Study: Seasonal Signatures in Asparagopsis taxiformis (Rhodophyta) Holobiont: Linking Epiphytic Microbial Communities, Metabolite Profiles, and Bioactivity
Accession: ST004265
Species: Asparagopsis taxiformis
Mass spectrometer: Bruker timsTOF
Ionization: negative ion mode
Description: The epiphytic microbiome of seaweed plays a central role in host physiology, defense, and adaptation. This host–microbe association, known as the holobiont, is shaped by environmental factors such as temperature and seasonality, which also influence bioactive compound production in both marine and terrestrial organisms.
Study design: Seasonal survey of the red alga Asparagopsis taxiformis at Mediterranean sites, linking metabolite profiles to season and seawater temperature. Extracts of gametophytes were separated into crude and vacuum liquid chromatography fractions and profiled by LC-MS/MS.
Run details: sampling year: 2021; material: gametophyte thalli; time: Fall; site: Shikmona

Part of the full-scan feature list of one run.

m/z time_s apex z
347.2787 672 1.2e3 -
689.2129 672 1.1e3 -
689.4632 672 1.0e3 -
477.2895 673 7.0e3 -
437.3194 673 6.6e3 -
832.6769 673 5.1e3 1
486.2727 673 2.4e3 -
672.2736 675 6.7e3 1
326.2703 675 2.2e3 -
200.9864 675 1.4e3 -
689.1853 675 1.2e3 -
640.3018 677 5.9e3 1
476.2771 677 4.2e3 -
496.2819 677 2.9e3 -
517.2825 677 2.4e3 -
556.3027 677 2.3e3 -
405.0367 677 2.2e3 -
325.3114 677 1.7e3 -
495.3236 679 5.9e3 -
671.4270 679 2.7e3 -
639.5198 681 1.8e3 -
512.2394 682 2.7e3 -
615.1695 682 1.9e3 -
351.2031 683 5.2e3 -
244.8280 684 1.3e3 -
314.8940 685 1.6e3 -
316.8894 687 3.3e3 -
591.4631 687 2.7e3 -
720.2950 687 2.6e3 -
461.3628 687 2.2e3 -
328.2858 687 1.7e3 -
290.9035 687 1.2e3 -
237.9159 689 4.9e3 -
374.8604 689 2.4e3 -
695.4271 690 3.1e3 1
611.1731 690 1.8e3 -
799.5571 690 1.6e3 -
376.8561 691 5.0e3 -
378.8523 691 4.5e3 -
613.1720 691 2.9e3 -
325.3117 691 2.1e3 -
239.9119 692 3.9e3 -
789.5288 692 2.6e3 1
176.9495 693 4.2e3 -
813.5727 693 3.2e3 1
380.8479 694 3.1e3 -
256.9226 694 2.3e3 -
525.2105 694 1.3e3 -
298.8789 696 7.1e3 1
234.9208 696 2.7e3 -
440.8140 696 2.6e3 -
258.9187 696 1.6e3 -
243.0692 696 1.3e3 -
527.2070 697 1.5e3 -
491.2298 697 1.5e3 -
411.2570 698 3.6e3 -
442.8101 698 2.6e3 -
413.2529 698 2.2e3 -
156.9434 700 2.7e3 -
174.9539 700 2.4e3 -
493.2264 700 2.2e3 -
163.0963 700 2.2e3 -
555.1877 700 1.8e3 -
150.8868 700 1.6e3 -
100.9678 701 5.9e3 -
123.9691 701 4.8e3 -
180.9275 701 4.0e3 -
305.0319 701 3.6e3 -
284.2601 701 3.0e3 -
201.8932 701 2.8e3 -
302.8711 701 2.6e3 -
303.0359 701 2.1e3 -
179.9447 701 1.8e3 -
202.8907 701 1.4e3 -
522.7833 701 1.3e3 -
242.9035 703 5.7e3 -
466.8058 703 4.3e3 -
160.9345 703 3.1e3 -
119.9244 703 3.0e3 -
511.1820 703 3.0e3 -
268.9283 703 2.9e3 -
124.9664 703 2.9e3 -
324.8728 703 2.7e3 -
404.8448 703 2.2e3 -
524.7795 703 1.8e3 -
387.0007 703 1.7e3 -
301.8745 703 1.7e3 -
402.8493 703 1.2e3 -
690.2831 704 6.4e3 1
360.8395 704 2.6e3 -
420.9718 704 2.2e3 -
468.8014 704 1.4e3 -
174.8873 705 2.1e3 -
438.8179 705 2.0e3 -
280.8677 705 1.3e3 -
158.9389 706 6.0e3 -
216.8542 706 2.0e3 -
279.8712 706 1.4e3 -
416.8148 708 4.3e3 1
132.9001 708 3.9e3 -
